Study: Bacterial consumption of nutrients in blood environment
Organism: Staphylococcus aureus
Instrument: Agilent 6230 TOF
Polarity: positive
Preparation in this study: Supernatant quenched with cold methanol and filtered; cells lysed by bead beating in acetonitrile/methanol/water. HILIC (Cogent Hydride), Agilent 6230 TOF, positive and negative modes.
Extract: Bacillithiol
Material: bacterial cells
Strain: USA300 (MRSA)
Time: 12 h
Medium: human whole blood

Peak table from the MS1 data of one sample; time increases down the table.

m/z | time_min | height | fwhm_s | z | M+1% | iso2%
211.089 | 12.95 | 3.0e4 | 44 | - | - | -
203.060 | 12.95 | 2.7e4 | 14 | - | - | -
150.065 | 12.95 | 2.4e4 | 14 | - | - | -
132.139 | 12.95 | 2.3e4 | 23 | - | - | -
369.992 | 12.95 | 2.2e4 | 30 | - | - | -
137.062 | 12.95 | 2.1e4 | 10 | - | - | -
205.055 | 12.95 | 1.9e4 | 15 | - | - | -
236.093 | 12.95 | 1.7e4 | 29 | - | - | -
232.107 | 12.95 | 1.3e4 | 21 | - | - | -
140.954 | 12.95 | 1.1e4 | 6 | - | - | -
188.060 | 12.95 | 1.0e4 | 10 | - | - | -
345.017 | 12.95 | 8.0e3 | 23 | - | - | -
197.076 | 12.97 | 4.1e4 | 25 | - | - | -
116.061 | 12.97 | 3.1e4 | 15 | - | - | -
235.088 | 12.97 | 2.1e4 | 8 | - | - | -
196.077 | 12.97 | 1.3e4 | 12 | - | - | -
123.569 | 12.97 | 1.1e4 | 7 | - | - | -
218.062 | 12.97 | 8.0e3 | 7 | - | - | -
158.005 | 12.98 | 5.2e4 | 44 | - | - | -
135.102 | 12.98 | 1.9e4 | 20 | - | - | -
248.093 | 12.98 | 1.8e4 | 111 | - | - | -
159.015 | 12.98 | 1.2e4 | 13 | - | - | -
326.990 | 12.98 | 9.8e3 | 11 | - | - | -
359.014 | 12.98 | 9.4e3 | 21 | - | - | -
436.988 | 12.98 | 8.7e3 | 42 | - | - | -
302.968 | 13.00 | 1.4e4 | 77 | - | - | -
265.178 | 13.00 | 9.7e3 | 4 | - | - | -
270.113 | 13.00 | 9.2e3 | 20 | - | - | -
235.082 | 13.02 | 2.1e4 | 23 | - | - | -
224.122 | 13.02 | 1.8e4 | 5 | - | - | -
310.206 | 13.02 | 1.4e4 | 122 | - | - | -
315.036 | 13.02 | 1.2e4 | 7 | - | - | -
222.105 | 13.02 | 1.1e4 | 10 | - | - | -
254.107 | 13.02 | 9.4e3 | 6 | - | - | -
219.129 | 13.02 | 8.8e3 | 4 | - | - | -
783.146 | 13.02 | 8.3e3 | 11 | - | - | -
221.117 | 13.03 | 5.2e4 | 202 | - | - | -
182.075 | 13.03 | 2.6e4 | 16 | - | - | -
237.097 | 13.03 | 1.9e4 | 12 | - | - | -
327.687 | 13.03 | 1.7e4 | 5 | - | - | -
277.167 | 13.03 | 1.6e4 | 7 | - | - | -
200.178 | 13.03 | 1.4e4 | 9 | - | - | -
285.077 | 13.03 | 1.2e4 | 7 | - | - | -
158.161 | 13.03 | 1.2e4 | 9 | - | - | -
178.061 | 13.03 | 8.2e3 | 10 | - | - | -
259.645 | 13.05 | 4.5e4 | 6 | - | - | -
221.067 | 13.05 | 3.8e4 | 44 | - | - | -
246.063 | 13.05 | 1.7e4 | 27 | - | - | -
233.075 | 13.05 | 1.5e4 | 24 | - | - | -
196.082 | 13.05 | 1.4e4 | 11 | - | - | -
624.341 | 13.05 | 1.1e4 | 107 | - | - | -
204.049 | 13.05 | 8.8e3 | 15 | - | - | -
303.091 | 13.05 | 8.7e3 | 16 | - | - | -
279.091 | 13.05 | 8.6e3 | 9 | - | - | -
265.109 | 13.07 | 4.2e4 | 62 | - | - | -
461.257 | 13.07 | 2.1e4 | 7 | 3 | 69 | -
437.576 | 13.07 | 1.7e4 | 6 | 3 | 69 | -
952.394 | 13.07 | 1.3e4 | 22 | - | - | -
416.543 | 13.07 | 1.1e4 | 7 | - | - | -
496.617 | 13.07 | 9.1e3 | 4 | 3 | 92 | -
691.371 | 13.07 | 8.8e3 | 5 | - | - | -
198.109 | 13.07 | 8.8e3 | 10 | - | - | -
605.331 | 13.08 | 3.6e4 | 8 | 2 | 72 | -
149.598 | 13.08 | 3.3e4 | 7 | - | - | -
366.229 | 13.08 | 2.8e4 | 7 | 2 | 38 | -
404.562 | 13.08 | 2.6e4 | 8 | - | - | -
352.210 | 13.08 | 2.3e4 | 7 | 3 | 39 | -
318.184 | 13.08 | 2.3e4 | 7 | 3 | 57 | -
141.034 | 13.08 | 2.0e4 | 35 | - | - | -
223.125 | 13.08 | 1.9e4 | 35 | - | - | -
271.098 | 13.08 | 1.5e4 | 16 | - | - | -
351.706 | 13.08 | 1.4e4 | 6 | - | - | -
476.764 | 13.08 | 1.1e4 | 5 | - | - | -
616.321 | 13.08 | 9.4e3 | 5 | - | - | -
511.598 | 13.08 | 9.4e3 | 5 | 3 | 79 | -
498.950 | 13.10 | 5.2e4 | 7 | 3 | 75 | -
211.092 | 13.10 | 2.7e4 | 44 | - | - | -
256.129 | 13.10 | 2.3e4 | 8 | - | - | -
217.114 | 13.10 | 2.1e4 | 183 | - | - | -
216.156 | 13.10 | 1.9e4 | 6 | - | - | -
747.917 | 13.10 | 1.8e4 | 7 | 2 | 86 | -
234.808 | 13.10 | 1.7e4 | 6 | - | - | -
560.975 | 13.10 | 1.5e4 | 8 | - | - | -
235.138 | 13.10 | 1.5e4 | 21 | - | - | -
330.711 | 13.10 | 1.4e4 | 6 | - | - | -
310.210 | 13.10 | 1.4e4 | 10 | - | - | -
257.131 | 13.10 | 1.4e4 | 13 | - | - | -
405.188 | 13.10 | 1.0e4 | 6 | - | - | -
323.041 | 13.10 | 9.1e3 | 34 | - | - | -
269.114 | 13.12 | 4.3e4 | 21 | - | - | -
127.123 | 13.12 | 2.8e4 | 12 | - | - | -
130.087 | 13.12 | 2.5e4 | 29 | - | - | -
561.302 | 13.12 | 1.6e4 | 5 | - | - | -
250.107 | 13.12 | 1.2e4 | 103 | - | - | -
222.111 | 13.12 | 1.1e4 | 22 | - | - | -
467.595 | 13.12 | 1.1e4 | 4 | - | - | -
249.103 | 13.12 | 1.1e4 | 7 | - | - | -
293.175 | 13.12 | 1.0e4 | 34 | - | - | -
303.089 | 13.12 | 9.2e3 | 26 | - | - | -
273.076 | 13.12 | 7.9e3 | 10 | - | - | -
229.112 | 13.13 | 3.0e4 | 15 | - | - | -
182.070 | 13.13 | 2.5e4 | 74 | - | - | -
857.254 | 13.13 | 2.0e4 | 9 | - | - | -
580.313 | 13.13 | 1.1e4 | 14 | - | - | -
323.046 | 13.13 | 9.3e3 | 34 | - | - | -
103.089 | 13.15 | 4.0e4 | 31 | - | - | -
329.525 | 13.15 | 3.1e4 | 8 | 3 | 62 | -
493.780 | 13.15 | 2.1e4 | 7 | 2 | 60 | -
199.645 | 13.15 | 1.4e4 | 11 | - | - | -
200.035 | 13.15 | 1.0e4 | 7 | - | - | -
249.210 | 13.15 | 9.3e3 | 13 | - | - | -
694.144 | 13.15 | 8.5e3 | 60 | - | - | -
823.315 | 13.15 | 8.4e3 | 75 | - | - | -
147.166 | 13.17 | 4.5e4 | 5 | - | - | -
86.058 | 13.17 | 8.0e3 | 39 | - | - | -
309.129 | 13.17 | 7.9e3 | 6 | - | - | -
372.212 | 13.18 | 4.7e4 | 8 | 3 | 64 | -
557.808 | 13.18 | 4.2e4 | 8 | 2 | 63 | -
779.694 | 13.18 | 2.9e4 | 16 | - | - | -
568.800 | 13.18 | 1.5e4 | 7 | 2 | 77 | -
239.186 | 13.18 | 1.5e4 | 22 | - | - | -
241.808 | 13.18 | 1.4e4 | 7 | - | - | -
783.495 | 13.18 | 1.0e4 | 43 | - | - | -
683.692 | 13.18 | 8.6e3 | 4 | - | - | -
586.342 | 13.20 | 3.1e4 | 9 | 2 | 64 | -
453.246 | 13.20 | 2.3e4 | 10 | 3 | 61 | -
668.870 | 13.20 | 1.6e4 | 11 | 2 | 54 | -
362.208 | 13.20 | 1.4e4 | 7 | - | - | -
303.243 | 13.20 | 1.4e4 | 6 | - | - | -
435.214 | 13.20 | 9.2e3 | 5 | - | - | -
442.247 | 13.20 | 9.1e3 | 5 | - | - | -
632.851 | 13.20 | 8.8e3 | 5 | - | - | -
451.916 | 13.20 | 8.2e3 | 5 | - | - | -
621.861 | 13.22 | 4.0e4 | 8 | 2 | 69 | -
182.119 | 13.22 | 2.6e4 | 11 | - | - | -
451.243 | 13.22 | 2.6e4 | 10 | 3 | 67 | -
649.675 | 13.22 | 1.6e4 | 10 | 3 | 109 | -
676.354 | 13.22 | 1.5e4 | 9 | 2 | 59 | -
524.296 | 13.22 | 1.4e4 | 8 | 3 | 77 | -
427.561 | 13.22 | 1.3e4 | 7 | - | - | -
409.245 | 13.22 | 1.3e4 | 7 | - | - | -
208.147 | 13.22 | 1.1e4 | 7 | - | - | -
338.685 | 13.22 | 1.1e4 | 6 | - | - | -
465.926 | 13.22 | 1.0e4 | 6 | - | - | -
173.178 | 13.22 | 9.9e3 | 5 | - | - | -
428.930 | 13.22 | 8.8e3 | 5 | - | - | -
238.117 | 13.22 | 8.2e3 | 25 | - | - | -
252.168 | 13.23 | 5.2e4 | 9 | 2 | 27 | -
168.448 | 13.23 | 4.3e4 | 9 | 3 | 32 | -
408.566 | 13.23 | 3.2e4 | 9 | 3 | 69 | -
229.121 | 13.23 | 2.2e4 | 12 | - | - | -
379.238 | 13.23 | 2.0e4 | 9 | - | - | -
679.360 | 13.23 | 1.5e4 | 13 | 2 | 71 | -
612.340 | 13.23 | 1.3e4 | 9 | 2 | 64 | -
236.098 | 13.23 | 1.2e4 | 9 | - | - | -
187.197 | 13.25 | 1.3e4 | 8 | - | - | -
552.034 | 13.25 | 1.1e4 | 9 | - | - | -
438.258 | 13.27 | 4.4e4 | 9 | - | - | -
656.875 | 13.27 | 4.3e4 | 10 | - | - | -
550.782 | 13.27 | 2.2e4 | 13 | 2 | 42 | -
322.194 | 13.27 | 1.5e4 | 32 | - | - | -
552.286 | 13.27 | 1.4e4 | 13 | - | - | -
733.702 | 13.27 | 1.2e4 | 9 | 3 | 116 | -
675.850 | 13.27 | 1.2e4 | 7 | - | - | -
1081.066 | 13.27 | 1.1e4 | 11 | 2 | 115 | -
678.858 | 13.27 | 1.0e4 | 6 | - | - | -
556.279 | 13.27 | 8.4e3 | 17 | - | - | -
428.291 | 13.28 | 2.8e4 | 12 | 1 | 30 | -
667.866 | 13.28 | 2.8e4 | 9 | 2 | 110 | -
214.651 | 13.28 | 2.0e4 | 12 | - | - | -
307.101 | 13.28 | 1.8e4 | 50 | - | - | -
489.588 | 13.28 | 1.6e4 | 9 | 3 | 85 | -
76.040 | 13.28 | 1.5e4 | 13 | - | - | -
84.995 | 13.28 | 1.3e4 | 10 | - | - | -
728.378 | 13.28 | 1.3e4 | 13 | 3 | 114 | -
177.084 | 13.28 | 1.2e4 | 19 | - | - | -
195.441 | 13.28 | 1.0e4 | 5 | - | - | -
292.255 | 13.28 | 9.8e3 | 14 | - | - | -
232.110 | 13.28 | 8.9e3 | 5 | - | - | -
735.709 | 13.28 | 8.7e3 | 9 | 3 | 99 | -
219.122 | 13.30 | 2.6e4 | 8 | - | - | -
550.531 | 13.30 | 1.8e4 | 13 | 2 | 102 | -
408.274 | 13.30 | 1.7e4 | 6 | - | - | -
328.179 | 13.30 | 1.2e4 | 5 | - | - | -
229.052 | 13.30 | 1.1e4 | 64 | - | - | -
200.033 | 13.30 | 8.0e3 | 6 | - | - | -
195.160 | 13.32 | 1.9e4 | 12 | - | - | -
714.885 | 13.32 | 1.6e4 | 26 | - | - | -
285.094 | 13.32 | 1.3e4 | 17 | - | - | -
328.288 | 13.32 | 1.1e4 | 15 | - | - | -
245.236 | 13.33 | 1.8e4 | 9 | - | - | -
350.327 | 13.33 | 1.2e4 | 31 | - | - | -
249.106 | 13.33 | 1.1e4 | 15 | - | - | -
783.505 | 13.33 | 1.1e4 | 7 | - | - | -
744.343 | 13.33 | 9.2e3 | 15 | - | - | -
123.568 | 13.33 | 9.0e3 | 10 | - | - | -
198.109 | 13.33 | 8.5e3 | 8 | - | - | -
263.182 | 13.33 | 8.3e3 | 6 | - | - | -
625.333 | 13.33 | 8.2e3 | 5 | - | - | -
141.093 | 13.35 | 3.5e4 | 7 | - | - | -
857.337 | 13.35 | 2.9e4 | 14 | - | - | -
293.136 | 13.35 | 1.6e4 | 14 | - | - | -
454.246 | 13.35 | 1.4e4 | 11 | - | - | -
430.905 | 13.35 | 1.2e4 | 9 | 3 | 69 | -
222.116 | 13.35 | 1.1e4 | 18 | - | - | -
258.231 | 13.35 | 1.0e4 | 7 | - | - | -
198.113 | 13.35 | 9.2e3 | 19 | - | - | -
279.124 | 13.35 | 9.2e3 | 8 | - | - | -
213.104 | 13.35 | 9.1e3 | 12 | - | - | -
395.907 | 13.37 | 3.6e4 | 9 | 3 | 67 | -
280.495 | 13.37 | 1.7e4 | 8 | 3 | 50 | -
430.565 | 13.37 | 1.7e4 | 10 | - | - | -
645.337 | 13.37 | 1.2e4 | 9 | 2 | 67 | -
593.351 | 13.37 | 1.1e4 | 7 | - | - | -
656.330 | 13.37 | 8.5e3 | 7 | - | - | -
318.510 | 13.38 | 2.8e4 | 9 | 3 | 55 | -
419.585 | 13.38 | 2.5e4 | 11 | - | - | -
237.103 | 13.38 | 2.1e4 | 16 | - | - | -
123.017 | 13.38 | 2.0e4 | 18 | - | - | -
420.248 | 13.38 | 1.6e4 | 9 | - | - | -
443.267 | 13.38 | 1.2e4 | 8 | 3 | 73 | -
196.089 | 13.38 | 1.1e4 | 44 | - | - | -
617.328 | 13.38 | 9.1e3 | 7 | - | - | -
320.218 | 13.38 | 9.0e3 | 6 | - | - | -
270.233 | 13.38 | 8.1e3 | 4 | - | - | -
419.931 | 13.40 | 1.8e4 | 8 | - | - | -
407.278 | 13.40 | 1.5e4 | 7 | - | - | -
214.138 | 13.40 | 1.3e4 | 7 | - | - | -
236.094 | 13.40 | 1.2e4 | 11 | - | - | -
477.258 | 13.40 | 1.2e4 | 7 | - | - | -
213.807 | 13.42 | 2.0e4 | 8 | - | - | -
216.221 | 13.42 | 1.5e4 | 9 | - | - | -
477.925 | 13.42 | 1.5e4 | 10 | 3 | 78 | -
233.078 | 13.42 | 1.3e4 | 17 | - | - | -
454.579 | 13.42 | 1.1e4 | 9 | - | - | -
223.090 | 13.43 | 1.9e4 | 11 | - | - | -
235.080 | 13.43 | 1.4e4 | 9 | - | - | -
859.758 | 13.43 | 8.1e3 | 6 | - | - | -
281.662 | 13.45 | 1.3e4 | 6 | - | - | -
170.074 | 13.45 | 8.7e3 | 51 | - | - | -
606.321 | 13.45 | 8.3e3 | 6 | - | - | -
375.212 | 13.47 | 2.2e4 | 10 | 3 | 60 | -
192.046 | 13.47 | 2.0e4 | 87 | - | - | -
562.312 | 13.47 | 1.9e4 | 11 | 2 | 59 | -
573.301 | 13.47 | 1.1e4 | 7 | - | - | -
624.337 | 13.47 | 1.0e4 | 25 | - | - | -
394.240 | 13.47 | 9.7e3 | 8 | - | - | -
242.237 | 13.48 | 2.5e4 | 9 | - | - | -
752.399 | 13.48 | 1.2e4 | 10 | - | - | -
205.063 | 13.48 | 1.2e4 | 4 | - | - | -
614.830 | 13.48 | 9.8e3 | 6 | - | - | -
659.826 | 13.48 | 9.4e3 | 7 | - | - | -
115.081 | 13.48 | 8.6e3 | 10 | - | - | -
313.677 | 13.50 | 2.0e4 | 10 | - | - | -
737.892 | 13.50 | 1.8e4 | 14 | 2 | 137 | -
598.513 | 13.50 | 1.3e4 | 10 | - | - | -
590.815 | 13.50 | 1.3e4 | 10 | - | - | -
752.650 | 13.50 | 1.1e4 | 7 | - | - | -
585.809 | 13.50 | 9.7e3 | 7 | - | - | -
263.180 | 13.50 | 8.7e3 | 11 | - | - | -
141.090 | 13.52 | 3.3e4 | 9 | - | - | -
585.306 | 13.52 | 3.2e4 | 11 | - | - | -
417.898 | 13.52 | 2.7e4 | 10 | 3 | 82 | -
451.305 | 13.52 | 2.7e4 | 11 | 1 | 33 | -
467.046 | 13.52 | 2.6e4 | 12 | - | - | -
631.094 | 13.52 | 2.0e4 | 15 | 2 | 96 | -
580.311 | 13.52 | 2.0e4 | 13 | 2 | 91 | -
475.252 | 13.52 | 1.8e4 | 11 | - | - | -
648.320 | 13.52 | 1.8e4 | 10 | 2 | 76 | -
598.309 | 13.52 | 1.6e4 | 12 | - | - | -
313.929 | 13.52 | 1.6e4 | 9 | - | - | -
580.058 | 13.52 | 1.5e4 | 10 | 2 | 54 | -
76.038 | 13.52 | 1.4e4 | 7 | - | - | -
747.631 | 13.52 | 1.3e4 | 8 | - | - | -
425.294 | 13.52 | 1.3e4 | 17 | - | - | -
579.810 | 13.52 | 1.2e4 | 9 | - | - | -
398.233 | 13.52 | 1.2e4 | 8 | - | - | -
328.285 | 13.52 | 1.1e4 | 11 | - | - | -
756.385 | 13.52 | 1.1e4 | 8 | - | - | -
397.897 | 13.52 | 1.0e4 | 7 | - | - | -
841.114 | 13.52 | 9.9e3 | 6 | 3 | 126 | -
983.517 | 13.52 | 9.7e3 | 5 | 3 | 116 | -
996.453 | 13.52 | 8.9e3 | 6 | - | - | -
743.640 | 13.52 | 8.8e3 | 6 | - | - | -
781.604 | 13.52 | 8.7e3 | 9 | - | - | -
593.296 | 13.52 | 8.7e3 | 7 | - | - | -
772.408 | 13.53 | 4.0e4 | 10 | 3 | 131 | -
780.067 | 13.53 | 3.7e4 | 11 | 3 | 73 | -
777.730 | 13.53 | 3.5e4 | 10 | 3 | 115 | -
637.329 | 13.53 | 3.4e4 | 10 | 2 | 65 | -
738.143 | 13.53 | 2.9e4 | 12 | 2 | 52 | -
631.342 | 13.53 | 2.7e4 | 11 | 2 | 40 | -
585.056 | 13.53 | 2.5e4 | 11 | 2 | 76 | -
467.447 | 13.53 | 2.3e4 | 10 | - | - | -
785.060 | 13.53 | 2.1e4 | 10 | 3 | 127 | -
475.451 | 13.53 | 1.8e4 | 10 | - | - | -
475.651 | 13.53 | 1.2e4 | 9 | - | - | -
645.322 | 13.53 | 1.2e4 | 9 | - | - | -
792.386 | 13.53 | 1.2e4 | 8 | 3 | 115 | -
1147.111 | 13.53 | 1.2e4 | 6 | 2 | 115 | -
579.558 | 13.53 | 1.2e4 | 5 | - | - | -
781.411 | 13.53 | 1.1e4 | 11 | - | - | -
743.887 | 13.53 | 1.0e4 | 9 | - | - | -
467.648 | 13.53 | 1.0e4 | 8 | - | - | -
598.109 | 13.53 | 9.9e3 | 7 | - | - | -
297.146 | 13.53 | 8.2e3 | 23 | - | - | -
467.249 | 13.55 | 3.0e4 | 11 | - | - | -
581.068 | 13.55 | 1.9e4 | 11 | - | - | -
787.063 | 13.55 | 1.5e4 | 12 | 3 | 94 | -
747.883 | 13.55 | 1.3e4 | 17 | - | - | -
309.147 | 13.55 | 1.1e4 | 8 | - | - | -
781.509 | 13.55 | 8.8e3 | 22 | - | - | -
313.987 | 13.55 | 7.9e3 | 10 | - | - | -
241.108 | 13.57 | 3.7e4 | 129 | - | - | -
783.500 | 13.57 | 1.0e4 | 26 | - | - | -
794.388 | 13.57 | 8.3e3 | 10 | - | - | -
686.861 | 13.58 | 1.4e4 | 8 | 2 | 69 | -
450.923 | 13.58 | 1.0e4 | 7 | - | - | -
675.870 | 13.60 | 2.0e4 | 10 | 2 | 81 | -
223.095 | 13.60 | 1.7e4 | 12 | - | - | -
338.439 | 13.60 | 1.0e4 | 8 | - | - | -
714.698 | 13.62 | 2.2e4 | 9 | - | - | -
293.145 | 13.62 | 1.6e4 | 13 | - | - | -
429.267 | 13.62 | 1.2e4 | 9 | - | - | -
238.116 | 13.62 | 8.2e3 | 16 | - | - | -
483.943 | 13.63 | 2.8e4 | 12 | - | - | -
259.264 | 13.63 | 2.0e4 | 6 | - | - | -
237.107 | 13.63 | 2.0e4 | 8 | - | - | -
562.322 | 13.63 | 1.8e4 | 9 | 3 | 87 | -
714.885 | 13.63 | 1.8e4 | 13 | - | - | -
134.085 | 13.63 | 1.7e4 | 42 | - | - | -
76.040 | 13.63 | 1.6e4 | 13 | - | - | -
477.323 | 13.63 | 9.0e3 | 5 | - | - | -
200.036 | 13.63 | 8.6e3 | 27 | - | - | -
263.175 | 13.63 | 8.5e3 | 7 | - | - | -
725.405 | 13.65 | 4.8e4 | 11 | 2 | 82 | -
421.997 | 13.65 | 3.3e4 | 11 | 2 | 47 | -
422.248 | 13.65 | 3.2e4 | 11 | - | - | -
194.162 | 13.65 | 2.1e4 | 18 | - | - | -
363.462 | 13.65 | 1.7e4 | 9 | - | - | -
236.093 | 13.65 | 1.1e4 | 7 | - | - | -
643.349 | 13.65 | 8.9e3 | 5 | - | - | -
736.395 | 13.67 | 2.9e4 | 11 | 2 | 78 | -
363.214 | 13.67 | 2.2e4 | 8 | 2 | 35 | -
285.280 | 13.67 | 2.1e4 | 11 | - | - | -
246.068 | 13.67 | 1.5e4 | 46 | - | - | -
747.383 | 13.67 | 1.5e4 | 17 | - | - | -
233.081 | 13.67 | 1.2e4 | 9 | - | - | -
216.072 | 13.67 | 8.9e3 | 18 | - | - | -
783.236 | 13.67 | 8.1e3 | 15 | - | - | -
335.298 | 13.68 | 1.7e4 | 11 | - | - | -
322.193 | 13.68 | 1.7e4 | 37 | - | - | -
857.164 | 13.68 | 1.6e4 | 5 | - | - | -
744.371 | 13.68 | 1.5e4 | 11 | - | - | -
484.612 | 13.68 | 9.5e3 | 6 | - | - | -
921.493 | 13.68 | 9.4e3 | 8 | - | - | -
614.351 | 13.70 | 3.0e4 | 11 | 3 | 104 | -
593.809 | 13.70 | 1.4e4 | 13 | 2 | 54 | -
171.085 | 13.70 | 1.1e4 | 6 | - | - | -
309.142 | 13.70 | 1.1e4 | 8 | - | - | -
788.619 | 13.70 | 1.0e4 | 15 | 2 | 67 | -
262.099 | 13.70 | 9.5e3 | 43 | - | - | -
783.143 | 13.70 | 9.1e3 | 29 | - | - | -
744.882 | 13.70 | 8.1e3 | 8 | - | - | -
399.264 | 13.70 | 8.0e3 | 11 | - | - | -
479.030 | 13.72 | 1.4e4 | 12 | - | - | -
461.770 | 13.72 | 1.4e4 | 11 | - | - | -
755.893 | 13.72 | 1.3e4 | 7 | - | - | -
631.306 | 13.72 | 1.2e4 | 8 | - | - | -
593.563 | 13.72 | 1.2e4 | 10 | - | - | -
327.123 | 13.72 | 1.1e4 | 8 | - | - | -
470.757 | 13.72 | 1.0e4 | 9 | - | - | -
470.504 | 13.72 | 1.0e4 | 6 | - | - | -
788.872 | 13.72 | 9.7e3 | 13 | 2 | 107 | -
115.082 | 13.72 | 8.8e3 | 16 | - | - | -
594.057 | 13.73 | 9.2e3 | 9 | - | - | -
356.966 | 13.73 | 8.4e3 | 6 | - | - | -
478.780 | 13.75 | 1.1e4 | 9 | 2 | 76 | -
504.793 | 13.75 | 8.7e3 | 8 | - | - | -
141.087 | 13.77 | 3.5e4 | 23 | - | - | -
779.869 | 13.77 | 2.3e4 | 119 | - | - | -
307.107 | 13.77 | 1.6e4 | 41 | - | - | -
182.112 | 13.77 | 1.4e4 | 61 | - | - | -
285.104 | 13.77 | 1.2e4 | 19 | - | - | -
198.115 | 13.77 | 1.1e4 | 21 | - | - | -
755.904 | 13.78 | 1.1e4 | 6 | 2 | 126 | -
257.131 | 13.78 | 9.8e3 | 29 | - | - | -
1071.577 | 13.78 | 8.7e3 | 25 | - | - | -
857.329 | 13.80 | 2.9e4 | 10 | - | - | -
279.142 | 13.80 | 1.1e4 | 9 | - | - | -
222.111 | 13.80 | 1.1e4 | 61 | - | - | -
349.311 | 13.80 | 9.4e3 | 8 | - | - | -
761.395 | 13.80 | 7.9e3 | 7 | - | - | -
756.283 | 13.80 | 7.9e3 | 11 | - | - | -
266.160 | 13.82 | 1.3e4 | 9 | - | - | -
233.084 | 13.82 | 1.2e4 | 8 | - | - | -
278.213 | 13.83 | 1.9e4 | 199 | - | - | -
857.854 | 13.83 | 1.3e4 | 102 | - | - | -
270.113 | 13.83 | 1.1e4 | 109 | - | - | -
350.324 | 13.83 | 1.1e4 | 20 | - | - | -
